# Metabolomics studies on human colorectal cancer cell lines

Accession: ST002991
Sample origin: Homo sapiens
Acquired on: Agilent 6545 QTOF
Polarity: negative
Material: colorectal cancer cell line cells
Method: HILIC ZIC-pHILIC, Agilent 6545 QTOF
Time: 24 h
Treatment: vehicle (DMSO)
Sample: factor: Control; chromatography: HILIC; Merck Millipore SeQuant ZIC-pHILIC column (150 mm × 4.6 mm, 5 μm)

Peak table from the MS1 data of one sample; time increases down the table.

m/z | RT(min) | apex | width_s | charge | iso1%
255.084 | 7.20 | 2.4e3 | 3 | - | -
149.994 | 7.20 | 2.3e3 | 12 | - | -
1052.333 | 7.20 | 2.2e3 | 4 | - | -
375.165 | 7.20 | 2.2e3 | 3 | - | -
171.101 | 7.20 | 2.2e3 | 3 | - | -
175.060 | 7.20 | 2.2e3 | 3 | - | -
1002.320 | 7.20 | 2.1e3 | 4 | - | -
125.004 | 7.22 | 9.0e3 | 4 | - | -
129.069 | 7.22 | 5.4e3 | 4 | - | -
189.093 | 7.22 | 5.3e3 | 3 | - | -
87.008 | 7.22 | 4.5e3 | 8 | - | -
331.138 | 7.22 | 4.4e3 | 5 | - | -
319.139 | 7.22 | 3.9e3 | 4 | - | -
188.093 | 7.22 | 3.6e3 | 3 | - | -
251.114 | 7.22 | 3.6e3 | 5 | - | -
133.087 | 7.22 | 3.5e3 | 3 | - | -
217.126 | 7.22 | 3.3e3 | 4 | - | -
79.957 | 7.22 | 3.3e3 | 4 | - | -
182.013 | 7.22 | 2.6e3 | 3 | - | -
131.034 | 7.22 | 2.3e3 | 3 | - | -
87.020 | 7.22 | 2.3e3 | 11 | - | -
219.086 | 7.22 | 2.1e3 | 5 | - | -
84.021 | 7.26 | 2.9e3 | 387 | - | -
544.992 | 7.27 | 3.2e3 | 5 | - | -
191.017 | 7.29 | 2.3e3 | 22 | - | -
293.196 | 7.33 | 2.4e3 | 30 | - | -
418.099 | 7.36 | 4.9e3 | 11 | - | -
594.990 | 7.36 | 2.6e3 | 8 | - | -
394.998 | 7.40 | 4.3e3 | 22 | - | -
250.976 | 7.45 | 3.1e3 | 53 | - | -
498.978 | 7.45 | 2.7e3 | 18 | - | -
96.978 | 7.45 | 2.1e3 | 49 | - | -
347.104 | 7.47 | 2.7e3 | 18 | - | -
444.996 | 7.49 | 3.6e3 | 16 | - | -
258.940 | 7.49 | 2.4e3 | 11 | - | -
251.031 | 7.49 | 2.2e3 | 16 | - | -
436.110 | 7.50 | 4.0e3 | 16 | - | -
338.971 | 7.52 | 2.3e3 | 30 | - | -
247.461 | 7.54 | 3.9e3 | 9 | - | -
189.033 | 7.54 | 2.8e3 | 14 | - | -
280.903 | 7.54 | 2.2e3 | 16 | - | -
326.050 | 7.55 | 2.2e3 | 20 | - | -
120.053 | 7.57 | 4.4e3 | 7 | - | -
137.035 | 7.58 | 5.8e3 | 20 | - | -
137.050 | 7.58 | 2.9e3 | 25 | - | -
471.966 | 7.59 | 3.6e3 | 22 | - | -
603.988 | 7.59 | 2.6e3 | 6 | - | -
93.046 | 7.61 | 2.3e3 | 16 | - | -
494.993 | 7.62 | 4.1e3 | 36 | - | -
253.018 | 7.62 | 3.4e3 | 41 | - | -
297.172 | 7.63 | 2.2e3 | 26 | - | -
434.123 | 7.64 | 2.8e3 | 14 | - | -
326.050 | 7.67 | 2.5e3 | 5 | - | -
250.979 | 7.68 | 2.6e3 | 11 | - | -
80.977 | 7.68 | 2.4e3 | 18 | - | -
498.977 | 7.68 | 2.3e3 | 5 | - | -
188.035 | 7.70 | 9.9e3 | 23 | - | -
191.082 | 7.70 | 5.1e3 | 31 | - | -
81.046 | 7.71 | 2.3e3 | 22 | - | -
233.039 | 7.72 | 3.1e3 | 42 | - | -
242.961 | 7.72 | 2.3e3 | 35 | - | -
177.022 | 7.73 | 8.8e3 | 25 | - | -
177.038 | 7.73 | 4.7e3 | 22 | - | -
144.045 | 7.73 | 4.6e3 | 24 | - | -
191.099 | 7.73 | 2.4e3 | 27 | - | -
80.965 | 7.75 | 5.0e3 | 14 | - | -
416.112 | 7.76 | 5.4e3 | 15 | - | -
112.015 | 7.78 | 7.5e3 | 55 | - | -
188.051 | 7.78 | 5.2e3 | 26 | - | -
144.060 | 7.78 | 2.6e3 | 27 | - | -
255.252 | 7.79 | 3.2e3 | 25 | - | -
187.108 | 7.80 | 2.3e3 | 25 | - | -
603.987 | 7.81 | 2.7e3 | 9 | - | -
247.454 | 7.84 | 4.0e3 | 18 | - | -
471.966 | 7.85 | 3.7e3 | 11 | - | -
220.936 | 7.85 | 2.4e3 | 84 | - | -
112.028 | 7.86 | 3.5e3 | 55 | - | -
342.046 | 7.87 | 2.2e3 | 20 | - | -
168.066 | 7.88 | 6.0e3 | 19 | - | -
168.082 | 7.88 | 3.8e3 | 18 | - | -
325.204 | 7.93 | 5.2e3 | 47 | - | -
562.899 | 7.93 | 4.5e3 | 3 | - | -
391.093 | 7.93 | 3.1e3 | 83 | - | -
373.104 | 7.94 | 2.5e3 | 39 | - | -
444.995 | 7.96 | 4.0e3 | 16 | - | -
250.980 | 7.96 | 2.2e3 | 7 | - | -
233.037 | 7.97 | 2.5e3 | 9 | - | -
120.053 | 7.98 | 4.9e3 | 9 | - | -
471.967 | 8.00 | 3.6e3 | 5 | - | -
498.978 | 8.02 | 3.0e3 | 26 | - | -
594.989 | 8.02 | 2.5e3 | 16 | - | -
418.097 | 8.03 | 5.8e3 | 11 | - | -
394.998 | 8.03 | 4.4e3 | 18 | - | -
416.111 | 8.05 | 5.1e3 | 10 | - | -
339.219 | 8.05 | 3.1e3 | 23 | - | -
693.971 | 8.06 | 2.1e3 | 513 | - | -
434.122 | 8.09 | 2.9e3 | 17 | - | -
347.106 | 8.11 | 2.6e3 | 5 | - | -
267.159 | 8.13 | 2.1e3 | 11 | - | -
560.900 | 8.14 | 9.1e3 | 5 | - | -
373.083 | 8.15 | 4.0e3 | 63 | - | -
172.975 | 8.15 | 2.8e3 | 41 | - | -
342.046 | 8.16 | 2.2e3 | 13 | - | -
235.025 | 8.17 | 2.1e3 | 24 | - | -
494.993 | 8.19 | 4.5e3 | 10 | - | -
108.020 | 8.19 | 2.4e3 | 64 | - | -
603.988 | 8.20 | 2.5e3 | 10 | - | -
208.025 | 8.21 | 2.6e3 | 177 | - | -
250.978 | 8.23 | 2.8e3 | 23 | - | -
394.997 | 8.25 | 4.6e3 | 12 | - | -
471.966 | 8.25 | 3.8e3 | 14 | - | -
379.932 | 8.28 | 2.4e3 | 64 | - | -
120.053 | 8.29 | 4.6e3 | 12 | - | -
331.000 | 8.31 | 2.8e3 | 25 | - | -
494.993 | 8.33 | 4.4e3 | 22 | - | -
247.463 | 8.33 | 3.9e3 | 9 | - | -
172.098 | 8.35 | 2.6e3 | 29 | - | -
418.100 | 8.37 | 6.3e3 | 14 | - | -
380.904 | 8.38 | 2.2e3 | 206 | - | -
297.152 | 8.39 | 5.1e3 | 164 | - | -
281.003 | 8.39 | 4.2e3 | 21 | - | -
828.990 | 8.42 | 3.3e3 | 576 | - | -
188.054 | 8.43 | 2.7e3 | 17 | - | -
444.996 | 8.44 | 4.4e3 | 11 | - | -
253.018 | 8.47 | 3.4e3 | 28 | - | -
342.045 | 8.47 | 2.3e3 | 6 | - | -
394.998 | 8.48 | 4.4e3 | 10 | - | -
325.046 | 8.49 | 2.5e3 | 94 | - | -
250.976 | 8.49 | 2.2e3 | 7 | - | -
471.966 | 8.52 | 4.1e3 | 15 | - | -
247.453 | 8.52 | 3.9e3 | 8 | - | -
293.196 | 8.52 | 2.7e3 | 77 | - | -
434.123 | 8.53 | 2.8e3 | 5 | - | -
799.134 | 8.56 | 2.8e3 | 317 | - | -
344.041 | 8.57 | 5.9e3 | 218 | 1 | 26
380.998 | 8.57 | 2.4e3 | 8 | - | -
480.969 | 8.59 | 2.2e3 | 342 | - | -
247.458 | 8.60 | 3.9e3 | 18 | - | -
444.996 | 8.61 | 4.4e3 | 9 | - | -
436.109 | 8.62 | 5.1e3 | 11 | - | -
594.990 | 8.62 | 2.4e3 | 11 | - | -
326.050 | 8.65 | 2.7e3 | 65 | - | -
253.018 | 8.66 | 3.7e3 | 37 | - | -
603.987 | 8.66 | 2.6e3 | 7 | - | -
191.017 | 8.66 | 2.4e3 | 78 | - | -
437.238 | 8.66 | 2.1e3 | 10 | - | -
281.118 | 8.67 | 4.7e3 | 31 | - | -
281.002 | 8.67 | 4.5e3 | 36 | - | -
436.087 | 8.68 | 8.9e3 | 218 | 1 | 26
342.025 | 8.68 | 4.4e3 | 247 | - | -
188.058 | 8.68 | 3.5e3 | 11 | - | -
347.107 | 8.68 | 2.8e3 | 7 | - | -
344.062 | 8.70 | 3.7e3 | 75 | - | -
339.220 | 8.70 | 3.1e3 | 85 | - | -
217.119 | 8.70 | 2.7e3 | 59 | - | -
434.099 | 8.74 | 6.6e3 | 197 | - | -
146.097 | 8.75 | 2.2e3 | 29 | - | -
235.026 | 8.76 | 2.7e3 | 58 | - | -
250.978 | 8.76 | 2.6e3 | 18 | - | -
244.099 | 8.77 | 2.4e3 | 30 | - | -
342.046 | 8.78 | 2.5e3 | 36 | - | -
344.061 | 8.79 | 3.9e3 | 18 | - | -
498.977 | 8.79 | 2.7e3 | 71 | - | -
255.252 | 8.79 | 2.7e3 | 148 | - | -
471.966 | 8.81 | 4.5e3 | 3 | - | -
258.940 | 8.81 | 3.0e3 | 80 | - | -
297.172 | 8.81 | 2.8e3 | 103 | - | -
331.000 | 8.82 | 3.0e3 | 21 | - | -
200.003 | 8.83 | 2.1e3 | 16 | - | -
599.155 | 8.84 | 3.4e3 | 223 | - | -
265.148 | 8.84 | 2.8e3 | 141 | - | -
394.998 | 8.85 | 4.8e3 | 17 | - | -
251.030 | 8.86 | 3.0e3 | 54 | - | -
257.924 | 8.86 | 2.1e3 | 5 | - | -
418.099 | 8.88 | 5.7e3 | 14 | - | -
373.103 | 8.88 | 2.5e3 | 61 | - | -
250.979 | 8.91 | 3.0e3 | 21 | - | -
325.204 | 8.93 | 5.7e3 | 131 | - | -
331.001 | 8.93 | 2.6e3 | 13 | - | -
120.053 | 8.96 | 4.7e3 | 9 | - | -
252.998 | 8.99 | 2.2e3 | 10 | - | -
594.990 | 9.00 | 2.3e3 | 6 | - | -
60.019 | 9.01 | 2.1e3 | 44 | - | -
1007.001 | 9.03 | 2.7e3 | 234 | - | -
258.941 | 9.04 | 2.6e3 | 6 | - | -
544.991 | 9.05 | 3.5e3 | 9 | - | -
634.074 | 9.05 | 2.5e3 | 269 | - | -
191.017 | 9.06 | 2.6e3 | 17 | - | -
616.064 | 9.08 | 2.5e3 | 133 | - | -
373.087 | 9.09 | 3.4e3 | 8 | - | -
343.057 | 9.09 | 2.5e3 | 5 | - | -
258.940 | 9.09 | 2.5e3 | 27 | - | -
436.109 | 9.11 | 4.4e3 | 12 | - | -
166.070 | 9.11 | 2.5e3 | 131 | - | -
280.903 | 9.11 | 2.3e3 | 25 | - | -
247.457 | 9.13 | 3.7e3 | 5 | - | -
416.111 | 9.14 | 5.7e3 | 11 | - | -
195.033 | 9.17 | 4.1e3 | 24 | - | -
250.976 | 9.17 | 2.4e3 | 10 | - | -
233.039 | 9.21 | 3.5e3 | 76 | - | -
110.976 | 9.22 | 4.5e3 | 20 | - | -
195.050 | 9.26 | 2.7e3 | 20 | - | -
494.993 | 9.27 | 4.4e3 | 26 | - | -
419.079 | 9.29 | 2.4e3 | 97 | - | -
400.076 | 9.30 | 3.0e3 | 14 | - | -
438.239 | 9.30 | 2.3e3 | 3 | - | -
220.126 | 9.30 | 2.1e3 | 7 | - | -
389.077 | 9.31 | 2.9e3 | 248 | - | -
603.987 | 9.31 | 2.8e3 | 11 | - | -
293.196 | 9.31 | 2.6e3 | 18 | - | -
252.998 | 9.32 | 2.5e3 | 41 | - | -
96.980 | 9.32 | 2.3e3 | 9 | - | -
571.215 | 9.32 | 2.1e3 | 5 | - | -
146.096 | 9.33 | 5.8e3 | 28 | - | -
422.035 | 9.33 | 2.2e3 | 24 | - | -
247.460 | 9.36 | 3.5e3 | 4 | - | -
456.234 | 9.36 | 3.2e3 | 29 | - | -
326.050 | 9.36 | 3.0e3 | 23 | - | -
400.054 | 9.37 | 7.2e3 | 30 | 1 | 34
253.017 | 9.37 | 3.9e3 | 35 | - | -
346.013 | 9.37 | 2.3e3 | 30 | - | -
88.052 | 9.38 | 5.5e3 | 32 | - | -
104.011 | 9.38 | 3.8e3 | 45 | - | -
329.115 | 9.38 | 2.8e3 | 263 | - | -
434.123 | 9.38 | 2.8e3 | 8 | - | -
388.968 | 9.38 | 2.1e3 | 103 | - | -
103.999 | 9.39 | 8.1e3 | 45 | - | -
392.091 | 9.39 | 4.1e3 | 32 | - | -
344.061 | 9.39 | 4.0e3 | 20 | - | -
530.279 | 9.39 | 3.5e3 | 30 | - | -
544.294 | 9.40 | 3.9e3 | 27 | 1 | 32
392.067 | 9.41 | 7.8e3 | 32 | - | -
445.200 | 9.41 | 5.7e3 | 18 | 1 | 24
342.027 | 9.41 | 4.3e3 | 9 | - | -
293.178 | 9.41 | 3.6e3 | 5 | - | -
558.309 | 9.41 | 2.5e3 | 32 | - | -
256.059 | 9.41 | 2.4e3 | 44 | - | -
233.038 | 9.42 | 3.5e3 | 21 | - | -
226.089 | 9.42 | 2.8e3 | 21 | - | -
445.224 | 9.42 | 2.7e3 | 11 | - | -
560.900 | 9.44 | 8.8e3 | 8 | - | -
571.186 | 9.44 | 4.4e3 | 31 | 1 | 40
262.067 | 9.44 | 3.2e3 | 29 | - | -
211.115 | 9.44 | 3.0e3 | 18 | - | -
399.057 | 9.44 | 2.7e3 | 18 | - | -
191.017 | 9.44 | 2.7e3 | 22 | - | -
240.085 | 9.45 | 5.4e3 | 30 | - | -
244.099 | 9.45 | 4.5e3 | 23 | - | -
391.093 | 9.45 | 3.2e3 | 133 | - | -
250.977 | 9.45 | 2.7e3 | 28 | - | -
321.101 | 9.46 | 4.1e3 | 32 | - | -
244.119 | 9.46 | 2.9e3 | 32 | - | -
571.212 | 9.46 | 2.4e3 | 16 | - | -
166.018 | 9.46 | 2.4e3 | 5 | - | -
418.098 | 9.47 | 5.8e3 | 9 | - | -
416.112 | 9.47 | 5.3e3 | 5 | - | -
323.101 | 9.47 | 2.5e3 | 31 | - | -
108.020 | 9.48 | 2.3e3 | 52 | - | -
321.080 | 9.49 | 7.2e3 | 28 | - | -
353.100 | 9.49 | 2.7e3 | 97 | - | -
344.061 | 9.50 | 3.8e3 | 17 | - | -
240.103 | 9.50 | 2.9e3 | 16 | - | -
144.029 | 9.50 | 2.7e3 | 24 | - | -
211.097 | 9.52 | 4.5e3 | 20 | - | -
400.078 | 9.52 | 3.9e3 | 16 | - | -
203.092 | 9.52 | 2.3e3 | 26 | - | -
469.944 | 9.53 | 3.0e3 | 106 | - | -
560.899 | 9.54 | 8.8e3 | 5 | - | -
295.003 | 9.57 | 4.0e3 | 22 | - | -
258.941 | 9.57 | 2.6e3 | 5 | - | -
437.237 | 9.59 | 7.2e3 | 3 | - | -
434.122 | 9.59 | 2.6e3 | 11 | - | -
247.460 | 9.62 | 3.5e3 | 5 | - | -
164.034 | 9.63 | 4.0e3 | 71 | - | -
342.027 | 9.63 | 3.4e3 | 5 | - | -
96.978 | 9.64 | 2.4e3 | 87 | - | -
245.917 | 9.66 | 2.3e3 | 316 | - | -
302.064 | 9.68 | 4.0e3 | 18 | - | -
189.034 | 9.70 | 3.9e3 | 208 | - | -
253.018 | 9.70 | 3.4e3 | 15 | - | -
84.962 | 9.71 | 7.1e3 | 20 | - | -
94.005 | 9.72 | 2.3e3 | 72 | - | -
471.967 | 9.73 | 3.4e3 | 31 | - | -
295.003 | 9.73 | 2.8e3 | 5 | - | -
323.077 | 9.73 | 2.2e3 | 10 | - | -
498.977 | 9.74 | 2.7e3 | 15 | - | -
438.965 | 9.77 | 2.3e3 | 108 | - | -
1003.955 | 9.79 | 2.3e3 | 25 | - | -
436.110 | 9.80 | 4.0e3 | 24 | - | -
139.999 | 9.80 | 2.7e3 | 140 | - | -
433.067 | 9.80 | 2.3e3 | 221 | - | -
418.098 | 9.81 | 5.4e3 | 14 | - | -
293.197 | 9.81 | 2.2e3 | 17 | - | -
231.004 | 9.83 | 5.7e3 | 50 | - | -
594.989 | 9.83 | 2.3e3 | 9 | - | -
326.051 | 9.84 | 2.6e3 | 7 | - | -
373.104 | 9.84 | 2.5e3 | 27 | - | -
295.003 | 9.85 | 2.9e3 | 23 | - | -
344.062 | 9.86 | 3.7e3 | 55 | - | -
95.993 | 9.86 | 2.2e3 | 11 | - | -
336.897 | 9.90 | 3.3e3 | 101 | - | -
353.100 | 9.91 | 2.5e3 | 20 | - | -
281.002 | 9.94 | 4.6e3 | 62 | - | -
250.976 | 9.97 | 2.6e3 | 16 | - | -
130.064 | 9.99 | 5.9e3 | 27 | - | -
238.129 | 9.99 | 2.4e3 | 5 | - | -
138.019 | 10.00 | 2.5e3 | 37 | - | -
494.993 | 10.01 | 3.8e3 | 8 | - | -
280.903 | 10.01 | 2.6e3 | 91 | - | -
79.958 | 10.03 | 5.0e3 | 30 | - | -
331.001 | 10.03 | 3.5e3 | 62 | - | -
120.053 | 10.06 | 5.2e3 | 14 | - | -
373.103 | 10.06 | 2.8e3 | 14 | - | -
416.111 | 10.08 | 5.1e3 | 5 | - | -
247.455 | 10.08 | 3.3e3 | 9 | - | -
79.969 | 10.09 | 2.6e3 | 34 | - | -
560.900 | 10.12 | 8.8e3 | 7 | - | -
167.035 | 10.14 | 3.3e3 | 20 | - | -
494.995 | 10.16 | 4.1e3 | 4 | - | -
168.015 | 10.17 | 5.2e3 | 24 | - | -
190.072 | 10.17 | 4.7e3 | 23 | - | -
337.926 | 10.19 | 9.1e3 | 178 | - | -
436.110 | 10.19 | 3.9e3 | 9 | - | -
138.000 | 10.19 | 2.4e3 | 7 | - | -
181.050 | 10.20 | 9.5e3 | 24 | - | -
181.067 | 10.21 | 5.0e3 | 23 | - | -
326.050 | 10.21 | 2.9e3 | 26 | - | -
562.899 | 10.23 | 3.6e3 | 5 | - | -
190.088 | 10.23 | 2.3e3 | 30 | - | -
416.111 | 10.24 | 5.0e3 | 5 | - | -
227.092 | 10.24 | 2.7e3 | 46 | - | -
220.936 | 10.24 | 2.2e3 | 149 | - | -
297.173 | 10.24 | 2.1e3 | 35 | - | -
352.098 | 10.26 | 9.5e3 | 13 | - | -
281.003 | 10.26 | 4.6e3 | 7 | - | -
258.940 | 10.26 | 3.4e3 | 126 | - | -
594.991 | 10.26 | 2.3e3 | 11 | - | -
168.018 | 10.27 | 3.1e3 | 6 | - | -
444.996 | 10.29 | 4.1e3 | 48 | - | -
196.045 | 10.29 | 3.0e3 | 22 | - | -
380.999 | 10.29 | 2.3e3 | 83 | - | -
418.099 | 10.30 | 5.3e3 | 8 | - | -
235.025 | 10.30 | 2.4e3 | 59 | - | -
191.018 | 10.34 | 2.6e3 | 36 | - | -
198.971 | 10.35 | 2.9e3 | 279 | - | -
250.977 | 10.35 | 2.2e3 | 18 | - | -
320.895 | 10.36 | 2.2e3 | 73 | - | -
312.171 | 10.37 | 2.4e3 | 101 | - | -
434.123 | 10.37 | 2.4e3 | 9 | - | -
251.033 | 10.37 | 2.3e3 | 9 | - | -
196.028 | 10.38 | 5.3e3 | 21 | - | -
394.998 | 10.38 | 4.9e3 | 12 | - | -
436.109 | 10.38 | 3.3e3 | 5 | - | -
173.093 | 10.39 | 3.1e3 | 31 | - | -
281.000 | 10.41 | 5.4e3 | 9 | - | -
416.112 | 10.41 | 4.7e3 | 5 | - | -
96.978 | 10.41 | 2.8e3 | 45 | - | -
293.196 | 10.41 | 2.6e3 | 28 | - | -
253.018 | 10.42 | 3.2e3 | 69 | - | -
372.098 | 10.42 | 3.2e3 | 156 | - | -
95.993 | 10.42 | 2.2e3 | 14 | - | -
526.039 | 10.43 | 2.2e3 | 64 | - | -
353.100 | 10.44 | 2.8e3 | 62 | - | -
147.065 | 10.46 | 2.5e3 | 29 | - | -
358.879 | 10.47 | 2.1e3 | 68 | - | -
331.001 | 10.48 | 3.1e3 | 12 | - | -
603.988 | 10.50 | 2.4e3 | 8 | - | -
235.025 | 10.50 | 2.3e3 | 23 | - | -
208.025 | 10.52 | 2.3e3 | 66 | - | -
339.221 | 10.53 | 2.4e3 | 95 | - | -
471.966 | 10.54 | 2.8e3 | 10 | - | -
173.958 | 10.55 | 2.3e3 | 44 | - | -
251.032 | 10.55 | 2.1e3 | 13 | - | -
444.997 | 10.56 | 3.6e3 | 5 | - | -
411.089 | 10.56 | 2.4e3 | 100 | - | -
494.993 | 10.57 | 3.9e3 | 5 | - | -
295.002 | 10.59 | 2.8e3 | 29 | - | -
250.976 | 10.59 | 2.2e3 | 13 | - | -
344.999 | 10.60 | 5.1e3 | 227 | - | -
120.053 | 10.62 | 5.1e3 | 7 | - | -
372.100 | 10.62 | 2.4e3 | 10 | - | -
325.046 | 10.63 | 2.2e3 | 92 | - | -
418.099 | 10.64 | 5.2e3 | 8 | - | -
320.895 | 10.65 | 2.5e3 | 81 | - | -
136.937 | 10.66 | 2.5e3 | 55 | - | -
372.098 | 10.66 | 2.4e3 | 44 | - | -
234.956 | 10.68 | 2.2e3 | 98 | - | -
193.050 | 10.69 | 2.6e3 | 24 | - | -
1047.905 | 10.69 | 2.2e3 | 104 | - | -
394.998 | 10.70 | 5.1e3 | 13 | - | -
233.039 | 10.70 | 3.3e3 | 72 | - | -
331.001 | 10.70 | 3.2e3 | 27 | - | -
111.018 | 10.71 | 3.1e3 | 30 | - | -
342.046 | 10.73 | 2.3e3 | 58 | - | -
352.097 | 10.76 | 9.4e3 | 12 | - | -
388.968 | 10.76 | 2.2e3 | 70 | - | -
94.005 | 10.76 | 2.2e3 | 18 | - | -
60.009 | 10.78 | 4.0e3 | 256 | - | -
122.982 | 10.78 | 2.6e3 | 103 | - | -
326.031 | 10.79 | 5.4e3 | 245 | - | -
